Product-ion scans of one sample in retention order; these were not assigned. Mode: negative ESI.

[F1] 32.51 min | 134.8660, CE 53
m/e & I(rel) \\
65.014 & 6 \\
83.868 & 5 \\
92.026 & 14 \\
127.928 & 5 \\
134.867 & 100 \\

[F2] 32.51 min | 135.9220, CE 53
m/e & I(rel) \\
61.988 & 100 \\
88.055 & 5 \\
91.990 & 8 \\
96.002 & 5 \\
103.096 & 5 \\

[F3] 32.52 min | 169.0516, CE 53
m/e & I(rel) \\
51.907 & 59 \\
85.030 & 100 \\
100.881 & 75 \\
102.074 & 75 \\

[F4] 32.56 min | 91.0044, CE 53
m/e & I(rel) \\
52.121 & 86 \\
54.461 & 90 \\
58.706 & 94 \\
58.768 & 93 \\
77.473 & 100 \\

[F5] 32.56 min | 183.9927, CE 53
m/e & I(rel) \\
68.996 & 100 \\
69.999 & 44 \\
104.034 & 2 \\
112.987 & 6 \\
113.990 & 23 \\

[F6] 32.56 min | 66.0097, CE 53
m/e & I(rel) \\
59.150 & 1 \\
59.947 & 1 \\
63.481 & 1 \\
66.010 & 100 \\

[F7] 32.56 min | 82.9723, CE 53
m/e & I(rel) \\
52.871 & 90 \\
59.865 & 100 \\

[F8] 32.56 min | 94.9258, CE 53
m/e & I(rel) \\
53.042 & 29 \\
53.965 & 31 \\
57.007 & 27 \\
67.053 & 32 \\
91.990 & 31 \\
94.926 & 100 \\

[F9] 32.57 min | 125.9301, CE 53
m/e & I(rel) \\
65.999 & 56 \\
69.013 & 23 \\
91.993 & 30 \\
125.931 & 100 \\

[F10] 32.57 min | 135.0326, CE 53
m/e & I(rel) \\
65.015 & 67 \\
91.993 & 39 \\
92.026 & 95 \\
131.838 & 33 \\
135.033 & 100 \\

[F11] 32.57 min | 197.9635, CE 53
m/e & I(rel) \\
54.923 & 11 \\
61.988 & 100 \\
68.996 & 40 \\
160.843 & 25 \\
162.840 & 86 \\

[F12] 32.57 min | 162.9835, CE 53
m/e & I(rel) \\
51.188 & 2 \\
61.259 & 2 \\
61.988 & 100 \\
81.216 & 2 \\
91.989 & 3 \\
157.604 & 2 \\

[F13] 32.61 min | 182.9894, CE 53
m/e & I(rel) \\
68.996 & 100 \\
112.987 & 27 \\

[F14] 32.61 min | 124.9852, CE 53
m/e & I(rel) \\
52.639 & 2 \\
56.220 & 3 \\
59.141 & 3 \\
61.219 & 2 \\
61.988 & 100 \\
94.829 & 3 \\
96.961 & 13 \\
104.853 & 3 \\

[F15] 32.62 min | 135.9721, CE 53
m/e & I(rel) \\
61.988 & 100 \\
74.328 & 5 \\
91.992 & 11 \\
135.972 & 22 \\

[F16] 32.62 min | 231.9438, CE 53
m/e & I(rel) \\
61.988 & 100 \\
70.055 & 5 \\
91.990 & 7 \\
99.927 & 13 \\
103.902 & 4 \\
151.007 & 4 \\

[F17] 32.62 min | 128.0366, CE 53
m/e & I(rel) \\
53.159 & 37 \\
54.261 & 36 \\
60.735 & 37 \\
63.570 & 38 \\
91.991 & 87 \\
98.319 & 40 \\
122.327 & 49 \\
128.036 & 100 \\

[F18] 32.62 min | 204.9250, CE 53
m/e & I(rel) \\
53.010 & 6 \\
61.988 & 100 \\
76.323 & 8 \\
91.989 & 8 \\
129.377 & 7 \\

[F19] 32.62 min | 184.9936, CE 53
m/e & I(rel) \\
54.936 & 11 \\
68.996 & 100 \\
91.992 & 23 \\
114.991 & 20 \\

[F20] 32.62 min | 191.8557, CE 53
m/e & I(rel) \\
58.898 & 10 \\
61.988 & 100 \\
92.999 & 24 \\
145.864 & 22 \\
163.874 & 22 \\

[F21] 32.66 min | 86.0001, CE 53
m/e & I(rel) \\
56.586 & 4 \\
61.780 & 4 \\
67.493 & 4 \\
71.962 & 4 \\
86.000 & 100 \\

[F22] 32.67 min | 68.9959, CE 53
m/e & I(rel) \\
55.060 & 97 \\
57.499 & 85 \\
58.074 & 100 \\
61.573 & 95 \\
63.849 & 89 \\
65.465 & 88 \\

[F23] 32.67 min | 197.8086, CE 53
m/e & I(rel) \\
61.988 & 100 \\
63.906 & 12 \\
68.996 & 28 \\
91.989 & 17 \\
105.058 & 15 \\
133.002 & 13 \\
148.897 & 16 \\
160.844 & 31 \\
162.840 & 72 \\
197.809 & 24 \\

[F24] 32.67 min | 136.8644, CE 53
m/e & I(rel) \\
78.907 & 15 \\
79.958 & 39 \\
91.990 & 19 \\
93.035 & 22 \\
105.939 & 17 \\
112.131 & 19 \\
134.135 & 15 \\
136.864 & 100 \\

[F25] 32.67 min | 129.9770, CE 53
m/e & I(rel) \\
61.988 & 100 \\
75.043 & 8 \\
90.094 & 9 \\
91.993 & 18 \\

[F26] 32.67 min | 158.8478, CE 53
m/e & I(rel) \\
55.147 & 42 \\
65.886 & 44 \\
68.996 & 100 \\
80.361 & 47 \\

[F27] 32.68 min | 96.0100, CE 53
m/e & I(rel) \\
50.003 & 54 \\
65.999 & 15 \\
68.014 & 100 \\
96.010 & 23 \\

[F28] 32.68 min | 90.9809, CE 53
m/e & I(rel) \\
72.268 & 93 \\
81.965 & 99 \\
82.165 & 92 \\
85.129 & 100 \\

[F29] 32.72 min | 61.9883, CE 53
m/e & I(rel) \\
61.988 & 100 \\

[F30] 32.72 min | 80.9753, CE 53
m/e & I(rel) \\
52.926 & 85 \\
53.024 & 81 \\
60.282 & 100 \\
69.577 & 74 \\

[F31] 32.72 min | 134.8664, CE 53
m/e & I(rel) \\
65.014 & 13 \\
91.990 & 15 \\
91.995 & 7 \\
92.026 & 21 \\
99.927 & 14 \\
134.867 & 100 \\

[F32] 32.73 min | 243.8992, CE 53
m/e & I(rel) \\
61.988 & 100 \\
167.009 & 10 \\
167.898 & 11 \\
241.729 & 11 \\

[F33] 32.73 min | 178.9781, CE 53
m/e & I(rel) \\
69.092 & 18 \\
84.991 & 100 \\
91.990 & 27 \\
121.980 & 18 \\
153.817 & 20 \\

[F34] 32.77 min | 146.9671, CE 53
m/e & I(rel) \\
61.988 & 100 \\

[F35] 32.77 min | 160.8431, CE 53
m/e & I(rel) \\
56.746 & 3 \\
60.524 & 3 \\
65.490 & 3 \\
73.702 & 3 \\
91.990 & 4 \\
103.032 & 3 \\
127.528 & 3 \\
160.843 & 100 \\

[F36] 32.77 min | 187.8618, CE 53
m/e & I(rel) \\
61.988 & 100 \\
91.995 & 2 \\
141.869 & 62 \\
159.880 & 41 \\
187.863 & 4 \\

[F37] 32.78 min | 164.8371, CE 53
m/e & I(rel) \\
61.988 & 36 \\
76.016 & 11 \\
91.992 & 17 \\
164.837 & 100 \\

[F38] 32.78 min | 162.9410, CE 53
m/e & I(rel) \\
61.988 & 100 \\
64.109 & 2 \\
118.994 & 3 \\

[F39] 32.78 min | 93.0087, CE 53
m/e & I(rel) \\
55.937 & 13 \\
64.007 & 23 \\
65.015 & 73 \\
65.999 & 16 \\
93.010 & 100 \\

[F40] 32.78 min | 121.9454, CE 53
m/e & I(rel) \\
61.988 & 100 \\
62.845 & 2 \\
63.993 & 3 \\
70.265 & 2 \\
73.688 & 2 \\

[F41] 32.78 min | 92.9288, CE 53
m/e & I(rel) \\
64.007 & 57 \\
65.015 & 100 \\
65.999 & 66 \\
92.929 & 88 \\

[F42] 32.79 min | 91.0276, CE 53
m/e & I(rel) \\
52.380 & 84 \\
68.173 & 100 \\

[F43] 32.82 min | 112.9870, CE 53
m/e & I(rel) \\
68.996 & 100 \\
112.987 & 4 \\

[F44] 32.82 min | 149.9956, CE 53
m/e & I(rel) \\
58.082 & 17 \\
106.006 & 61 \\
115.941 & 16 \\
149.996 & 100 \\

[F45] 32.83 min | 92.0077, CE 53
m/e & I(rel) \\
57.502 & 91 \\
66.759 & 82 \\
67.126 & 92 \\
87.501 & 100 \\

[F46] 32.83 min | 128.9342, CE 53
m/e & I(rel) \\
51.536 & 7 \\
68.118 & 8 \\
79.370 & 8 \\
84.944 & 100 \\
99.462 & 9 \\
101.526 & 8 \\
103.580 & 8 \\
107.032 & 8 \\

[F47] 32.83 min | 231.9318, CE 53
m/e & I(rel) \\
60.048 & 5 \\
61.988 & 100 \\
91.990 & 9 \\
99.927 & 18 \\
115.922 & 6 \\
169.811 & 6 \\

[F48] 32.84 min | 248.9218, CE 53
m/e & I(rel) \\
50.044 & 13 \\
52.900 & 12 \\
61.989 & 16 \\
91.990 & 20 \\
99.927 & 100 \\

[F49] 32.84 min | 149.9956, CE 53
m/e & I(rel) \\
58.049 & 38 \\
59.393 & 36 \\
70.701 & 39 \\
75.932 & 52 \\
91.993 & 100 \\
137.665 & 41 \\
142.400 & 42 \\

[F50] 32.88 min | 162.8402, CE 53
m/e & I(rel) \\
61.988 & 100 \\
91.991 & 2 \\
118.994 & 2 \\
162.840 & 51 \\

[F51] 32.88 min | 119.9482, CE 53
m/e & I(rel) \\
61.988 & 100 \\

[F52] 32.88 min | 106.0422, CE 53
m/e & I(rel) \\
53.926 & 40 \\
72.913 & 42 \\
91.987 & 42 \\
91.993 & 100 \\

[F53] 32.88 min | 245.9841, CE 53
m/e & I(rel) \\
61.988 & 100 \\
68.996 & 2 \\

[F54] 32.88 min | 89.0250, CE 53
m/e & I(rel) \\
59.802 & 10 \\
68.669 & 12 \\
73.825 & 11 \\
76.879 & 12 \\
77.509 & 12 \\
82.181 & 15 \\
89.025 & 100 \\

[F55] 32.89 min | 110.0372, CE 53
m/e & I(rel) \\
56.423 & 78 \\
64.007 & 100 \\
83.842 & 95 \\

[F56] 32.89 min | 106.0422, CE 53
m/e & I(rel) \\
56.006 & 49 \\
79.957 & 59 \\
79.971 & 52 \\
91.990 & 100 \\

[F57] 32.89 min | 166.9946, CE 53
m/e & I(rel) \\
68.996 & 100 \\
70.942 & 10 \\
87.897 & 10 \\
110.072 & 10 \\
137.078 & 10 \\
160.190 & 12 \\

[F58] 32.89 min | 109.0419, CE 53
m/e & I(rel) \\
64.561 & 98 \\
82.031 & 100 \\

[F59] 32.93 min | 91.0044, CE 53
m/e & I(rel) \\
50.235 & 92 \\
53.710 & 83 \\
56.732 & 96 \\
58.901 & 94 \\
76.083 & 100 \\

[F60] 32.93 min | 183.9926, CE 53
m/e & I(rel) \\
68.996 & 100 \\
69.999 & 44 \\
112.113 & 2 \\
112.987 & 7 \\
113.991 & 17 \\
118.129 & 2 \\
158.022 & 3 \\

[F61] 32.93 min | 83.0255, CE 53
m/e & I(rel) \\
50.549 & 8 \\
56.309 & 8 \\
65.264 & 9 \\
83.026 & 100 \\

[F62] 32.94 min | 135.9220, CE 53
m/e & I(rel) \\
59.181 & 5 \\
61.988 & 100 \\
86.800 & 6 \\
91.990 & 8 \\

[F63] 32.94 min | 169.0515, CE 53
m/e & I(rel) \\
61.114 & 41 \\
83.014 & 100 \\
91.989 & 53 \\
124.196 & 48 \\

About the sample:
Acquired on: Thermo Q Exactive Orbitrap
Run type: pooled QC
Run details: sample source: Quality Control; treatment group: Quality Control; chromatography: HILIC; Merck SeQuant ZIC-HILIC (150 x 2.1 mm, 5 µm)
Study: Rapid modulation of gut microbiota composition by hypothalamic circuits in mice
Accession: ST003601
